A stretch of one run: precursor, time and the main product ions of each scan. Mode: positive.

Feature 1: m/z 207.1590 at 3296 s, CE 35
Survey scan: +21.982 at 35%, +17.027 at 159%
- 150.9826,100
- 133.0339,55
- 144.9984,30
- 89.0006,20
- 189.0780,10
- 100.9438,3
- 119.0060,3
- 190.9732,2
- 149.1417,2

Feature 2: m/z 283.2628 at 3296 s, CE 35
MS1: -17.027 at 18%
- 265.2123,100
- 247.2751,34
- 95.0293,20
- 135.0922,17
- 149.0814,16
- 241.0576,10
- 163.2046,9
- 177.0633,8
- 108.9584,8
- 123.1336,8
- 225.1194,7
- 165.0671,6
- 209.0645,6
- 111.1141,6
- 236.9092,5
- 190.9935,5
- 121.0811,5
- 151.0932,5

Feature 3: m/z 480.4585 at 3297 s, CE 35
- 462.2929,100
- 463.3149,42
- 348.7094,22
- 423.3373,22
- 418.1723,22
- 444.1028,21
- 269.2956,17
- 213.1016,17
- 223.8001,17
- 325.3725,16
- 285.3200,16
- 470.8073,15
- 235.0766,14
- 235.8887,14
- 169.1104,14
- 212.1384,13
- 171.0048,12
- 433.9337,11

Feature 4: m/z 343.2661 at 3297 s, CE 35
- 325.1641,100
- 255.0332,4
- 297.0612,3
- 307.2979,3
- 326.1189,2

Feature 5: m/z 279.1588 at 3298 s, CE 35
- 204.8506,100
- 149.0687,33
- 261.2133,31
- 221.1783,17
- 234.9394,9
- 243.2699,7
- 201.1153,4
- 263.1267,4
- 167.1281,4
- 223.0898,4
- 193.1262,3
- 219.1050,3
- 237.1977,3
- 191.1135,3
- 100.9132,2
- 139.1178,2

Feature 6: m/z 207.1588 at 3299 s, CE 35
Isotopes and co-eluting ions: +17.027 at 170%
- 150.9692,100
- 133.0241,51
- 145.0569,35
- 88.9756,20
- 189.0786,9
- 100.9975,3
- 191.0199,2

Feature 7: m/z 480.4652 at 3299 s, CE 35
- 463.0453,100
- 461.9500,89
- 471.2152,32
- 423.3857,27
- 348.3631,27
- 420.8014,26
- 416.9824,24
- 275.0754,24
- 457.3402,23
- 378.9596,23
- 275.8205,21
- 323.0649,20
- 156.8916,20
- 413.8362,20
- 451.6884,19
- 434.1534,19
- 418.4357,18
- 443.8018,18

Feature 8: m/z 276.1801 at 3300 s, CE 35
- 235.0253,100
- 258.3152,87
- 259.1037,85
- 241.1782,23
- 164.0424,19
- 127.0571,18
- 226.8629,14
- 131.1656,13
- 248.0163,12
- 185.0444,11
- 180.8551,10
- 230.9747,9
- 160.0968,8
- 181.9310,7
- 124.8814,6
- 212.0618,6
- 146.8449,5
- 213.8247,5

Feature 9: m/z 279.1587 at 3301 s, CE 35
- 204.8863,100
- 149.0201,23
- 261.1389,23
- 235.0438,10
- 232.9728,10
- 221.2018,9
- 243.2485,7
- 193.0309,7
- 191.0569,7
- 166.9341,6
- 120.9765,4
- 203.1645,4
- 201.0537,4
- 236.9317,3
- 263.0212,3
- 95.0378,3
- 223.1830,3
- 85.0440,2

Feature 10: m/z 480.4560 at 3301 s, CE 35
- 462.3069,100
- 439.1155,36
- 445.2382,15
- 351.3347,14
- 460.2258,14
- 177.1586,13
- 444.4649,12
- 276.9989,12
- 300.2976,12
- 417.8873,11
- 243.9424,11
- 151.9953,11
- 429.1243,9
- 436.1350,9
- 463.3322,7
- 392.3871,7
- 324.3066,7
- 306.2763,7

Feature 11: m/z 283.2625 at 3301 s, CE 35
- 265.1891,100
- 94.9632,19
- 135.0797,16
- 109.1223,11
- 149.1761,10
- 177.0114,8
- 123.0356,7
- 213.1544,7
- 241.2295,7
- 237.0840,7
- 120.9850,6
- 151.1267,6
- 209.0712,5
- 163.1047,5
- 169.0443,4
- 106.9204,4
- 199.2498,4
- 195.0890,4

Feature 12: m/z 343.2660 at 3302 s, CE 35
- 325.2232,100
- 302.1088,4
- 307.1887,3
- 255.1140,3
- 269.1256,3

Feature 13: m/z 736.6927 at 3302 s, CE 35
- 692.6934,100
- 701.4048,42
- 361.9570,37
- 689.7558,32
- 376.1987,32
- 468.7819,30
- 447.0363,26
- 695.0778,23
- 687.9678,20
- 379.2225,18

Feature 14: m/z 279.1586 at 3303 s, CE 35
- 204.7682,100
- 261.1322,28
- 148.9813,24
- 221.1413,10
- 166.9592,6
- 235.0291,6
- 232.9890,6
- 237.2188,4
- 191.1624,4
- 219.1452,4
- 243.3055,3
- 201.1078,3
- 223.0458,2
- 135.1533,2
- 262.1014,2
- 177.0506,2

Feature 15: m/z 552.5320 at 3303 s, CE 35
- 535.1085,100
- 534.1334,94
- 465.3438,78
- 511.7278,72
- 462.4478,48
- 413.3649,45
- 535.7228,39
- 241.2368,37
- 543.5344,35
- 494.2110,34
- 517.1226,31
- 361.4073,28
- 507.1276,27
- 406.9907,20
- 238.8081,20
- 464.2477,19
- 301.0761,18
- 374.3023,18

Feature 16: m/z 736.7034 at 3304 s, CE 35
- 718.6883,100
- 624.3135,42
- 701.4654,41
- 654.3319,35
- 445.2296,31
- 241.0787,27
- 446.1076,20

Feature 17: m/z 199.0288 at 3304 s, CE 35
- 96.9006,100
- 82.9016,96
- 107.0537,71
- 110.9816,70
- 94.9662,56
- 80.9892,55
- 157.9408,54
- 93.0320,54
- 68.9916,52
- 120.9277,51
- 181.1321,51
- 100.0476,39
- 113.9567,36
- 125.1010,35
- 128.0946,22
- 85.9407,22
- 71.9803,21
- 79.0194,21

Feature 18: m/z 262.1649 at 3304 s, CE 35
- 226.8185,100
- 243.9762,97
- 244.9420,93
- 220.0409,23
- 116.0464,19
- 206.1756,18
- 221.1538,15
- 247.1099,13
- 203.2235,12
- 234.1143,12
- 253.8037,8
- 99.0409,8
- 161.1837,6
- 200.9445,5
- 253.0047,5
- 177.9552,5
- 170.8954,5
- 217.1462,5

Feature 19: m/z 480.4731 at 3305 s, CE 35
- 462.2241,100
- 463.0767,79
- 332.1164,31
- 445.0530,23
- 340.3521,23
- 464.6913,16
- 422.3416,13
- 434.2214,13
- 406.9518,13
- 336.1736,12
- 254.9586,10
- 295.2683,9
- 372.2715,8
- 247.0405,8
- 283.8442,8
- 451.8618,8
- 437.0643,8
- 172.9570,8

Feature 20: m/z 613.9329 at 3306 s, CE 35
- 596.1229,100
- 539.5159,66
- 355.3426,56
- 597.5427,43
- 552.5849,36
- 369.0656,32
- 594.9013,31
- 567.8232,30
- 553.3607,28
- 386.3790,28
- 586.9794,27
- 490.4316,26
- 270.2195,24
- 310.1375,21
- 517.9958,18
- 555.0541,18
- 280.9120,16
- 585.5253,15

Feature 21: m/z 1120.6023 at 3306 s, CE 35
- 1044.4703,100
- 974.7296,75
- 966.9227,68
- 969.7719,61

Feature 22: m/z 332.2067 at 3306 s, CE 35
- 314.9828,100
- 313.9991,32
- 227.1427,13
- 296.8349,10
- 269.0251,9
- 286.7443,7
- 300.8529,5
- 283.1450,4
- 254.2775,4
- 260.8092,3
- 255.1554,3
- 291.1407,2
- 168.9935,2
- 212.9117,2

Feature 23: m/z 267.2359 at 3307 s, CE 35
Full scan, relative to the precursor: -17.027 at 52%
- 249.0856,100
- 209.0582,27
- 250.2399,24
- 169.1445,20
- 234.8216,17
- 123.0588,15
- 250.9528,15
- 179.1017,13
- 193.1682,12
- 231.0721,12
- 149.0359,12
- 94.9871,11
- 109.1368,11
- 165.0426,10
- 139.0127,10
- 225.9489,10
- 207.1926,8
- 211.2225,7

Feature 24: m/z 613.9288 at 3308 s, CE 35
- 525.2604,100
- 595.8779,81
- 578.6492,33
- 570.1631,32
- 602.5805,30
- 481.0036,26
- 225.0287,24
- 597.1422,19
- 503.4109,19
- 523.6253,18
- 568.6558,18
- 251.1995,18
- 373.4551,17
- 299.1532,16
- 456.1773,16
- 369.0513,16
- 265.0010,15
- 482.4433,14

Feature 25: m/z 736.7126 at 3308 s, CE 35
- 718.8436,100
- 676.9022,41
- 647.3354,33
- 692.1920,27
- 700.1749,24
- 718.2047,17

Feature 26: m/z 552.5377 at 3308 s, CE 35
- 534.2589,100
- 536.4363,26
- 408.4193,24
- 503.5977,23
- 316.0410,23
- 474.4236,23
- 286.0561,22
- 510.7534,20
- 516.5827,19
- 483.3637,17
- 409.4366,16
- 512.0007,15
- 351.9305,13
- 394.8052,11
- 277.1871,11
- 535.2422,9
- 498.9207,9
- 481.4452,9

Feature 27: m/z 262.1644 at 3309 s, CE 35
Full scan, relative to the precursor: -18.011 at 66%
- 244.9014,100
- 226.9202,53
- 243.9832,36
- 220.9992,23
- 206.0354,22
- 216.1212,18
- 214.1784,16
- 203.0598,15
- 187.9078,12
- 207.1151,12
- 115.9667,8
- 208.9587,8
- 202.0392,7
- 126.9653,7
- 172.1621,5
- 140.9754,5
- 185.0218,5
- 98.9603,4

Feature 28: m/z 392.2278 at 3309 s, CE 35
- 148.8707,100
- 150.0296,72
- 166.9671,32
- 279.9106,31
- 374.3843,26
- 168.0574,19
- 375.0971,8
- 356.9447,6
- 356.2206,5
- 328.9482,5
- 347.6900,5
- 222.9612,4
- 125.1151,4
- 303.8867,4
- 268.2141,4
- 346.0728,4
- 181.1809,3
- 309.8362,3

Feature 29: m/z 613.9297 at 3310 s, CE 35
- 596.6493,100
- 555.7656,97
- 567.3392,89
- 595.0081,78
- 425.1584,69
- 539.3973,66
- 267.8001,66
- 399.1330,49
- 595.9785,41
- 555.0566,40
- 487.1572,39
- 570.9845,38
- 323.3259,37
- 413.2938,35
- 553.5812,31
- 569.2579,26
- 265.1511,26
- 441.4766,24

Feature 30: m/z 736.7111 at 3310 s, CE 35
- 706.5455,100
- 483.2551,57
- 608.3295,43
- 534.1985,34
- 548.8597,30
- 646.9520,25
- 565.4450,23
- 265.2253,20
- 700.2470,18
- 590.6222,18

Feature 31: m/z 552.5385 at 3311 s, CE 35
- 464.2180,100
- 304.1854,99
- 494.1470,97
- 437.3349,78
- 495.5438,77
- 522.1212,70
- 546.9905,62
- 337.3652,58
- 323.0030,56
- 393.4232,52
- 422.1127,49
- 534.5349,45
- 497.1658,44
- 489.0408,42
- 311.0326,40
- 474.8923,39
- 325.0713,39
- 453.9479,35

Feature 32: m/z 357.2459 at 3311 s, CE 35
- 339.1964,100
- 321.2453,4
- 283.2740,4
- 315.1891,3
- 297.2160,3
- 159.0390,3
- 311.2881,3
- 253.1179,3
- 225.1118,3
- 213.2514,2
- 120.8542,2
- 255.2063,2
- 333.9556,2

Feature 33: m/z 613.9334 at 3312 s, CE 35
- 596.0024,100
- 266.9180,75
- 568.4426,54
- 595.0325,51
- 553.4615,36
- 555.3000,36
- 569.3568,35
- 253.0291,32
- 572.8354,30
- 599.3374,25
- 425.1553,25
- 291.3055,24
- 297.3353,24
- 560.1212,24
- 427.9229,22
- 571.0075,21
- 477.4491,21
- 255.1245,15

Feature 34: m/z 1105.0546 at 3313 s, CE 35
- 1030.8972,100

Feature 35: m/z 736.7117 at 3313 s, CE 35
- 692.3189,100
- 719.3072,92
- 677.1709,67
- 696.3528,52
- 466.8431,51
- 551.4446,43
- 694.5256,41
- 718.7003,39
- 688.7558,37
- 707.4742,33

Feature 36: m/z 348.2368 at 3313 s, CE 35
- 331.1862,100
- 330.2829,58
- 312.9117,47
- 299.0764,23
- 274.0383,17
- 288.1639,14
- 227.0312,14
- 235.2486,12
- 181.1605,11
- 272.2782,11
- 113.1031,11
- 276.9222,10
- 317.0023,10
- 328.9404,8
- 157.1367,7
- 304.0698,7
- 302.8644,7
- 320.1917,7

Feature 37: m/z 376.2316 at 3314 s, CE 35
- 358.0773,100
- 312.9904,35
- 359.1830,30
- 140.9657,22
- 354.8327,22
- 334.3544,22
- 341.1180,21
- 122.9059,20
- 331.2637,18
- 147.0085,10
- 184.9855,9
- 243.1409,9
- 272.9175,8
- 327.2577,8
- 344.7671,8
- 271.8876,8
- 157.1893,8
- 331.9921,8

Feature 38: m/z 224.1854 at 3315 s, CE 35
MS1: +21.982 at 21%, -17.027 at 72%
- 207.0492,100
- 182.8310,66
- 208.1331,14
- 206.0612,5
- 200.8671,3

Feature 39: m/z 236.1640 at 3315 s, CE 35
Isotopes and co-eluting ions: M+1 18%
- 165.9790,100
- 151.0665,10
- 221.1207,4

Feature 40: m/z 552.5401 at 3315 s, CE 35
- 534.0328,100
- 535.1614,37
- 465.4216,30
- 536.4838,28
- 382.3592,27
- 229.0557,24
- 193.9696,23
- 454.0151,21
- 426.8344,18
- 337.3430,16
- 376.1318,15
- 398.8787,15
- 512.1893,13
- 181.1869,12
- 197.1549,12
- 435.2234,12
- 354.3634,11
- 496.4576,10

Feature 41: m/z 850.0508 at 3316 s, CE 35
- 639.1255,100
- 814.2073,65
- 822.5770,62

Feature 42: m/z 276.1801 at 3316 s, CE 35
- 259.0385,100
- 234.9511,69
- 258.0881,46
- 226.8072,15
- 171.1434,7
- 111.0222,7
- 199.1772,5
- 231.9295,5
- 201.0509,5
- 114.9569,5
- 216.1356,4
- 180.9551,4
- 200.1489,4
- 172.9678,4
- 230.0114,4
- 248.9145,3
- 247.7887,3
- 252.2378,3

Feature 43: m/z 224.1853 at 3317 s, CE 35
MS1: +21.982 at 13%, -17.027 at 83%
- 207.0904,100
- 182.9320,63
- 208.0088,21
- 206.1284,6
- 200.8404,3
- 210.0696,2

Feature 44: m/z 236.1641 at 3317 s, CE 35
- 165.9971,100
- 151.0445,8
- 221.0752,4

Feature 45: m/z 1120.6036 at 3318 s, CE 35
- 1069.1107,100
- 990.0896,64
- 876.8125,55

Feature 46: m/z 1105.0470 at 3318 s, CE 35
- 875.9846,100
- 1081.3003,88

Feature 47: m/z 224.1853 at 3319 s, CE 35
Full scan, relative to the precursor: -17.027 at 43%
- 207.0493,100
- 182.8459,62
- 208.1236,15
- 206.0085,4
- 200.8218,3

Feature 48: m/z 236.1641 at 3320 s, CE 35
- 166.0050,100
- 150.9690,9
- 221.0705,3

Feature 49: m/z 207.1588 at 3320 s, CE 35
- 151.0906,100
- 133.0551,49
- 145.0197,29
- 88.8721,23
- 188.9682,6
- 149.0990,2

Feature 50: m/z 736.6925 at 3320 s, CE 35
- 622.9272,100
- 661.3191,94
- 674.5577,58
- 719.3664,56
- 513.0779,47
- 717.9357,41
- 606.0154,33
- 548.2068,32
- 446.8282,31

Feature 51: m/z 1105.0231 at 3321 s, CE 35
- 991.2379,100

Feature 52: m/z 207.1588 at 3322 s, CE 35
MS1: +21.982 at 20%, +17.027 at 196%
- 151.0498,100
- 132.9970,61
- 145.0647,31
- 88.9582,21
- 189.1074,7
- 106.9633,3
- 100.9516,3
- 191.0055,3

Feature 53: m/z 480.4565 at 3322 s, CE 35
- 462.3246,100
- 423.6619,36
- 383.3143,32
- 463.2126,26
- 363.0403,19
- 393.2542,15
- 151.0130,13
- 438.3732,13
- 379.4295,13
- 437.4132,12
- 394.1608,11
- 387.2429,11
- 460.6890,10
- 445.0453,10
- 295.2911,9
- 406.3826,9
- 427.1497,8
- 340.6889,8

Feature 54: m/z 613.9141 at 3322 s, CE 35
- 595.6824,100
- 554.8782,55
- 606.1050,52
- 551.2380,46
- 539.6595,36
- 518.1633,33
- 596.6193,32
- 494.2491,30
- 439.2832,25
- 441.3291,21
- 285.1822,15
- 376.3644,14
- 549.5838,14
- 211.1339,13
- 570.4077,10
- 573.0470,8

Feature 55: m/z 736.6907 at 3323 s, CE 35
- 718.9108,100
- 690.3796,82
- 657.0269,61
- 590.5190,39
- 339.2097,29
- 392.0984,27

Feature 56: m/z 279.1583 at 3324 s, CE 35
- 205.0372,100
- 148.9171,44
- 261.2019,24
- 221.1795,14
- 243.1677,10
- 167.1340,9
- 235.1764,9
- 251.2222,8
- 192.9616,8
- 95.1187,7
- 232.9736,6
- 223.1305,5
- 238.1320,5
- 219.0887,5
- 209.0623,4
- 162.9018,4
- 147.1901,4
- 134.8253,4

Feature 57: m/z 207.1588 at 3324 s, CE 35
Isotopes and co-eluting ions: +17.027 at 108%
- 151.0531,100
- 133.0287,51
- 145.0526,33
- 88.9978,27
- 189.1002,8
- 190.8790,4
- 179.1039,3
- 165.0134,2

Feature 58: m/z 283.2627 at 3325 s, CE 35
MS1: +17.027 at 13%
- 265.1588,100
- 247.2526,35
- 95.0083,21
- 135.0514,19
- 109.0813,16
- 149.1468,10
- 224.9414,10
- 80.9924,9
- 241.1128,9
- 96.9100,8
- 123.1370,8
- 237.1422,8
- 163.1825,8
- 267.0302,7
- 241.9998,6
- 209.1196,6
- 110.9714,6
- 255.0338,4

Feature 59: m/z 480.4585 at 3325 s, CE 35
- 462.2776,100
- 463.1983,56
- 445.1306,51
- 443.9469,37
- 421.1278,35
- 457.4826,23
- 423.9518,22
- 438.9507,22
- 161.1033,22
- 309.2489,18
- 333.1759,15
- 341.3428,15
- 378.3312,15
- 379.0654,14
- 356.1147,14
- 285.1224,14
- 394.4618,14
- 423.1953,13

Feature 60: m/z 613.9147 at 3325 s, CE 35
- 481.2199,100
- 572.5518,99
- 427.4600,65
- 409.1379,59
- 456.9719,58
- 426.3522,57
- 327.1420,55
- 576.2737,53
- 595.1158,50
- 282.0391,49
- 365.1042,46
- 396.1151,46
- 577.8389,40
- 367.6988,37
- 244.7397,32
- 372.3870,32
- 389.3798,30
- 283.1948,23

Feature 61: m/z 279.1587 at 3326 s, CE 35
- 204.8948,100
- 149.0344,28
- 261.1909,18
- 221.1606,14
- 243.3049,9
- 235.0087,5
- 263.1334,5
- 192.9179,5
- 191.0765,5
- 147.1579,3
- 167.1388,3
- 223.1928,3
- 161.1632,3
- 260.2149,3
- 173.1681,2
- 236.0353,2

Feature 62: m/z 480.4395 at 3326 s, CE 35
- 462.9132,100
- 433.9864,41
- 422.0925,38
- 461.8555,36
- 434.8515,31
- 421.2918,29
- 289.2702,29
- 445.1617,24
- 356.2496,22
- 426.9954,21
- 417.0925,20
- 185.1732,18
- 309.3047,17
- 237.1516,16
- 381.2063,16
- 179.0357,14
- 282.7738,14
- 393.1862,12

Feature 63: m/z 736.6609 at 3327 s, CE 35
- 717.8698,100
- 673.2614,75
- 597.7983,73
- 691.6196,69
- 639.1531,54
- 396.3953,50
- 689.7820,44
- 700.5486,27
- 608.5669,26
- 720.1661,26
- 728.1066,22
- 550.2894,22

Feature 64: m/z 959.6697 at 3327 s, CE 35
- 810.1283,100
- 846.2383,43
- 523.1429,39

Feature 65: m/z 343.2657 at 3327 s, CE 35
- 325.2134,100
- 307.2256,3
- 255.2301,2

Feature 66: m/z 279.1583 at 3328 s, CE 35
- 204.8932,100
- 148.9471,34
- 261.0345,22
- 221.1409,13
- 235.0094,11
- 243.2908,6
- 166.9853,5
- 191.0947,5
- 201.1429,5
- 161.1400,4
- 203.1411,4
- 120.9942,2
- 177.0441,2
- 193.0329,2
- 135.1449,2
- 96.9502,2
- 107.1052,2
- 262.9877,2

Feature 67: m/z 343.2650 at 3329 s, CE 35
- 325.2090,100
- 307.1689,3
- 326.2126,3
- 255.1515,2
- 301.1992,2

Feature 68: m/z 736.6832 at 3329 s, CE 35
- 623.3663,100
- 559.2681,93
- 469.3581,89
- 357.3407,82
- 630.8508,60
- 459.2672,52
- 230.8555,49
- 632.3240,41

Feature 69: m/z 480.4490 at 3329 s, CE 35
- 434.0589,100
- 427.1077,96
- 462.0139,78
- 433.1217,65
- 168.9908,60
- 341.0454,54
- 462.9432,52
- 437.3589,44
- 417.0154,43
- 323.3065,43
- 399.1660,42
- 334.2083,40
- 451.9876,37
- 444.2883,35
- 174.9529,34
- 217.9715,27
- 309.0576,26
- 406.3076,24

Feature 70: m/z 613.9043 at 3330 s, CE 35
- 555.5363,100
- 595.1411,75
- 577.7321,39
- 568.0911,39
- 451.4016,39
- 448.9904,38
- 523.1998,36
- 570.5793,36
- 486.9521,28
- 246.9220,25
- 539.9659,23
- 604.6852,22
- 309.0280,22
- 356.0921,20
- 553.5978,20
- 409.8923,18
- 519.3872,18
- 255.1943,16

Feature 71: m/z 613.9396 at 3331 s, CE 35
- 595.2899,100
- 555.3746,46
- 521.0550,36
- 561.2958,36
- 577.7343,33
- 497.7228,31
- 343.3445,25
- 358.1337,24
- 553.3369,23
- 317.7159,23
- 370.1758,19
- 493.1875,18
- 538.5300,16
- 282.2143,15
- 588.1072,15
- 355.0975,15
- 580.4814,13
- 481.1053,12

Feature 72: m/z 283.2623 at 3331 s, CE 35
- 265.2933,100
- 247.2303,34
- 109.1096,15
- 163.1394,15
- 94.9787,14
- 149.0663,12
- 135.0309,12
- 240.9974,11
- 123.0406,9
- 236.9161,8
- 225.1997,8
- 209.2447,7
- 80.9508,6
- 177.0314,6
- 223.2598,6
- 165.0173,6
- 239.0673,6
- 213.1816,5

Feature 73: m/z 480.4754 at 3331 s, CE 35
- 463.3148,100
- 462.2502,87
- 370.8647,59
- 445.1117,58
- 460.3392,45
- 292.7778,39
- 224.1241,37
- 451.2769,37
- 392.7003,36
- 422.2805,36
- 309.2686,33
- 269.1464,30
- 435.0735,30
- 421.2964,27
- 167.0947,23
- 283.9136,23
- 283.2380,22
- 334.9344,20

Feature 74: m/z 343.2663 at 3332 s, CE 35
- 325.1734,100
- 307.2693,3
- 255.1929,3

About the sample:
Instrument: LTQ-FT (Thermo Fisher Scientific)
Sample: blank injection
Project: LC-MS analysis of parsley
